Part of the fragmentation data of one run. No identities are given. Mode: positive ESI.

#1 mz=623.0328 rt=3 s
m/z: 623.0314 y: 100
m/z: 540.0068 y: 97
m/z: 477.9889 y: 37
m/z: 558.0162 y: 35
m/z: 475.9928 y: 23
m/z: 393.9705 y: 20
m/z: 455.9875 y: 18
m/z: 413.9771 y: 14
m/z: 415.9730 y: 13
m/z: 541.0086 y: 12
m/z: 331.9528 y: 12
m/z: 351.9601 y: 9
m/z: 289.9435 y: 7
m/z: 457.9855 y: 5

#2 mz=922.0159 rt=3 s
m/z: 922.0220 y: 100
m/z: 301.1352 y: 4
m/z: 677.9258 y: 4
m/z: 305.0967 y: 4
m/z: 288.9511 y: 3
m/z: 257.8166 y: 3
m/z: 639.2427 y: 3
m/z: 301.0640 y: 3
m/z: 305.2199 y: 3
m/z: 236.9532 y: 3

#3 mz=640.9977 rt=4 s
m/z: 602.0237 y: 100
m/z: 603.0372 y: 19
m/z: 602.9709 y: 12
m/z: 300.9837 y: 10
m/z: 359.0386 y: 9
m/z: 101.9999 y: 9
m/z: 434.9431 y: 9

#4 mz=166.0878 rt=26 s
m/z: 120.0821 y: 100
m/z: 103.0561 y: 56
m/z: 121.0857 y: 14
m/z: 104.0587 y: 11
m/z: 119.0749 y: 3
m/z: 103.0164 y: 2
m/z: 118.0691 y: 2
m/z: 107.0554 y: 2
m/z: 122.0948 y: 2
m/z: 95.0547 y: 2
m/z: 118.0488 y: 1

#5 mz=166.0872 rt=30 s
m/z: 120.0822 y: 100
m/z: 103.0558 y: 82
m/z: 121.0851 y: 16
m/z: 104.0605 y: 9
m/z: 119.0739 y: 4
m/z: 107.0420 y: 2
m/z: 102.0484 y: 2
m/z: 120.0418 y: 1
m/z: 144.0807 y: 1

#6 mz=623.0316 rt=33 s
m/z: 540.0061 y: 100
m/z: 623.0325 y: 96
m/z: 477.9898 y: 42
m/z: 558.0161 y: 32
m/z: 393.9713 y: 26
m/z: 475.9933 y: 24
m/z: 455.9854 y: 20
m/z: 415.9720 y: 16
m/z: 413.9773 y: 16
m/z: 331.9515 y: 13
m/z: 541.0118 y: 12
m/z: 351.9577 y: 9
m/z: 289.9449 y: 9
m/z: 373.9628 y: 6

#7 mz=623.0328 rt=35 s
m/z: 540.0054 y: 100
m/z: 623.0316 y: 86
m/z: 477.9896 y: 46
m/z: 558.0156 y: 34
m/z: 393.9705 y: 28
m/z: 475.9967 y: 25
m/z: 455.9855 y: 22
m/z: 413.9772 y: 18
m/z: 331.9518 y: 14
m/z: 415.9722 y: 14
m/z: 541.0113 y: 11
m/z: 351.9612 y: 9
m/z: 289.9429 y: 8
m/z: 457.9828 y: 7

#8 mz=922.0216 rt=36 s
m/z: 922.0263 y: 100
m/z: 349.2187 y: 5
m/z: 411.1682 y: 5

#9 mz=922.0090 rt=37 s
m/z: 922.0168 y: 100
m/z: 175.1225 y: 6
m/z: 677.9883 y: 6
m/z: 473.9965 y: 5
m/z: 319.2026 y: 4
m/z: 457.0352 y: 4
m/z: 494.8771 y: 4

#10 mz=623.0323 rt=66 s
m/z: 540.0063 y: 100
m/z: 623.0311 y: 92
m/z: 477.9890 y: 36
m/z: 558.0180 y: 35
m/z: 393.9692 y: 25
m/z: 475.9949 y: 25
m/z: 455.9874 y: 20
m/z: 413.9780 y: 15
m/z: 415.9739 y: 15
m/z: 541.0092 y: 12
m/z: 331.9550 y: 12
m/z: 351.9577 y: 8
m/z: 289.9446 y: 8
m/z: 353.9554 y: 7

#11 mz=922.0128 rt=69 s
m/z: 922.0143 y: 100
m/z: 644.0242 y: 5
m/z: 301.1427 y: 5
m/z: 790.0350 y: 5
m/z: 352.1831 y: 4

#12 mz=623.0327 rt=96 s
m/z: 540.0058 y: 100
m/z: 623.0314 y: 89
m/z: 477.9881 y: 43
m/z: 558.0173 y: 36
m/z: 475.9939 y: 27
m/z: 393.9698 y: 23
m/z: 455.9864 y: 20
m/z: 413.9762 y: 16
m/z: 331.9533 y: 15
m/z: 415.9733 y: 15
m/z: 541.0082 y: 14
m/z: 351.9597 y: 8
m/z: 289.9442 y: 8
m/z: 457.9843 y: 7

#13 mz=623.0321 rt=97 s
m/z: 540.0047 y: 100
m/z: 623.0323 y: 90
m/z: 477.9895 y: 38
m/z: 558.0158 y: 33
m/z: 475.9953 y: 23
m/z: 393.9699 y: 23
m/z: 455.9867 y: 21
m/z: 413.9783 y: 15
m/z: 415.9712 y: 13
m/z: 331.9542 y: 13
m/z: 541.0078 y: 11
m/z: 351.9607 y: 8
m/z: 457.9839 y: 7
m/z: 289.9438 y: 7

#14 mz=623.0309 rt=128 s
m/z: 540.0064 y: 100
m/z: 623.0325 y: 93
m/z: 477.9894 y: 40
m/z: 558.0170 y: 33
m/z: 475.9947 y: 26
m/z: 393.9716 y: 25
m/z: 455.9868 y: 20
m/z: 413.9750 y: 15
m/z: 541.0134 y: 14
m/z: 331.9556 y: 13
m/z: 415.9721 y: 12
m/z: 351.9583 y: 11
m/z: 457.9846 y: 9
m/z: 289.9441 y: 7

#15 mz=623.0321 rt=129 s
m/z: 540.0064 y: 100
m/z: 623.0312 y: 91
m/z: 477.9904 y: 38
m/z: 558.0178 y: 36
m/z: 393.9709 y: 26
m/z: 475.9927 y: 23
m/z: 455.9871 y: 20
m/z: 415.9730 y: 15
m/z: 413.9773 y: 14
m/z: 331.9529 y: 11
m/z: 541.0092 y: 11
m/z: 351.9609 y: 9
m/z: 289.9430 y: 9
m/z: 457.9840 y: 8

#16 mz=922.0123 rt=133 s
m/z: 922.0101 y: 100
m/z: 790.0055 y: 9
m/z: 731.9681 y: 5
m/z: 294.9345 y: 5
m/z: 658.9443 y: 4
m/z: 679.9791 y: 4

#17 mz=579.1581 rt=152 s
m/z: 301.0736 y: 100
m/z: 302.0805 y: 18
m/z: 301.0201 y: 14
m/z: 226.0299 y: 12
m/z: 303.0688 y: 10
m/z: 216.0987 y: 9
m/z: 522.1342 y: 7
m/z: 504.1440 y: 6
m/z: 193.0804 y: 6
m/z: 235.1364 y: 6
m/z: 261.1421 y: 6
m/z: 212.0935 y: 5
m/z: 233.1674 y: 5
m/z: 286.1668 y: 5

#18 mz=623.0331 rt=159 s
m/z: 623.0311 y: 100
m/z: 540.0063 y: 99
m/z: 477.9898 y: 37
m/z: 558.0165 y: 34
m/z: 393.9680 y: 22
m/z: 475.9968 y: 21
m/z: 455.9887 y: 20
m/z: 413.9771 y: 16
m/z: 415.9748 y: 15
m/z: 541.0098 y: 12
m/z: 331.9524 y: 12
m/z: 351.9604 y: 11
m/z: 289.9436 y: 9
m/z: 457.9828 y: 7

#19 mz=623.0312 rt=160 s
m/z: 540.0062 y: 100
m/z: 623.0316 y: 84
m/z: 477.9898 y: 41
m/z: 558.0192 y: 33
m/z: 393.9711 y: 24
m/z: 475.9946 y: 22
m/z: 455.9871 y: 20
m/z: 413.9790 y: 16
m/z: 415.9729 y: 15
m/z: 541.0096 y: 12
m/z: 331.9519 y: 11
m/z: 351.9619 y: 9
m/z: 289.9444 y: 7
m/z: 457.9869 y: 6

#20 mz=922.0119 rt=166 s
m/z: 922.0086 y: 100
m/z: 301.0711 y: 52
m/z: 303.0686 y: 8
m/z: 677.9755 y: 8
m/z: 230.0850 y: 6
m/z: 302.0544 y: 5
m/z: 170.0898 y: 5
m/z: 300.1420 y: 5
m/z: 148.0569 y: 5
m/z: 489.3283 y: 4
m/z: 204.0884 y: 4
m/z: 211.1237 y: 4
m/z: 355.1485 y: 4
m/z: 866.0433 y: 4

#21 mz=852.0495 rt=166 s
m/z: 274.0910 y: 100
m/z: 204.0898 y: 45
m/z: 292.1004 y: 43
m/z: 454.2283 y: 34
m/z: 186.0759 y: 22
m/z: 357.1765 y: 19
m/z: 293.1087 y: 16
m/z: 275.0847 y: 15
m/z: 144.0670 y: 13
m/z: 256.0789 y: 13
m/z: 167.0279 y: 12
m/z: 455.2046 y: 12
m/z: 168.0720 y: 12
m/z: 179.0403 y: 11

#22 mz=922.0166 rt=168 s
m/z: 922.0187 y: 100
m/z: 301.0706 y: 26
m/z: 274.0852 y: 7
m/z: 337.0251 y: 7
m/z: 789.9908 y: 6
m/z: 902.3844 y: 6
m/z: 539.0538 y: 6
m/z: 826.2466 y: 6
m/z: 604.1157 y: 6
m/z: 677.6072 y: 5
m/z: 226.1112 y: 5
m/z: 241.0943 y: 5
m/z: 563.9996 y: 5

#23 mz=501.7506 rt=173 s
m/z: 226.1190 y: 100
m/z: 180.1006 y: 74
m/z: 339.2045 y: 38
m/z: 220.0940 y: 26
m/z: 198.1234 y: 24
m/z: 203.0652 y: 24
m/z: 133.0629 y: 24
m/z: 404.1727 y: 21
m/z: 261.1287 y: 21
m/z: 486.2341 y: 16
m/z: 202.0825 y: 15
m/z: 181.1058 y: 15
m/z: 167.0830 y: 14
m/z: 227.1186 y: 14

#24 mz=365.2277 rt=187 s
m/z: 244.0943 y: 100
m/z: 133.0629 y: 47
m/z: 199.1789 y: 42
m/z: 260.1953 y: 37
m/z: 357.1774 y: 35
m/z: 197.1316 y: 26
m/z: 147.1135 y: 26
m/z: 214.1544 y: 20
m/z: 227.0678 y: 19
m/z: 196.1522 y: 17
m/z: 129.1036 y: 17
m/z: 229.1135 y: 14
m/z: 214.1181 y: 14
m/z: 312.1625 y: 12

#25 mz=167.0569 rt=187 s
m/z: 133.0140 y: 100
m/z: 151.0192 y: 83
m/z: 138.0625 y: 81
m/z: 134.0199 y: 47
m/z: 150.9917 y: 32

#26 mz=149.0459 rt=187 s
m/z: 133.0160 y: 100
m/z: 132.9697 y: 18

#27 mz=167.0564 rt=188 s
m/z: 151.0262 y: 100
m/z: 133.0042 y: 26
m/z: 104.9846 y: 26
m/z: 107.0498 y: 25

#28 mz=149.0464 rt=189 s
m/z: 133.0159 y: 100
m/z: 119.0774 y: 28
m/z: 137.0081 y: 25
m/z: 132.9888 y: 24

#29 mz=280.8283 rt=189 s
m/z: 120.0816 y: 100
m/z: 212.1047 y: 40
m/z: 110.0719 y: 36
m/z: 220.1100 y: 23
m/z: 237.1363 y: 21
m/z: 166.0626 y: 18
m/z: 184.1085 y: 15
m/z: 186.1197 y: 15
m/z: 209.1400 y: 13
m/z: 103.0506 y: 13
m/z: 167.0791 y: 13
m/z: 130.0863 y: 11
m/z: 164.1219 y: 10
m/z: 147.1113 y: 8

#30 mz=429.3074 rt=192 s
m/z: 171.1500 y: 100
m/z: 199.1453 y: 89
m/z: 231.1752 y: 23
m/z: 200.1438 y: 15
m/z: 136.0845 y: 14
m/z: 232.1752 y: 14
m/z: 172.1574 y: 13
m/z: 171.1192 y: 9
m/z: 199.0353 y: 8
m/z: 427.2254 y: 8
m/z: 216.0917 y: 8
m/z: 244.1604 y: 8
m/z: 129.1024 y: 8
m/z: 185.1544 y: 7

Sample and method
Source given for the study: animalia
Instrument: maXis
Preparation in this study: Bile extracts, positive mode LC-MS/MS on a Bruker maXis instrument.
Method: positive mode LC-MS/MS, maXis
Material: bile
Data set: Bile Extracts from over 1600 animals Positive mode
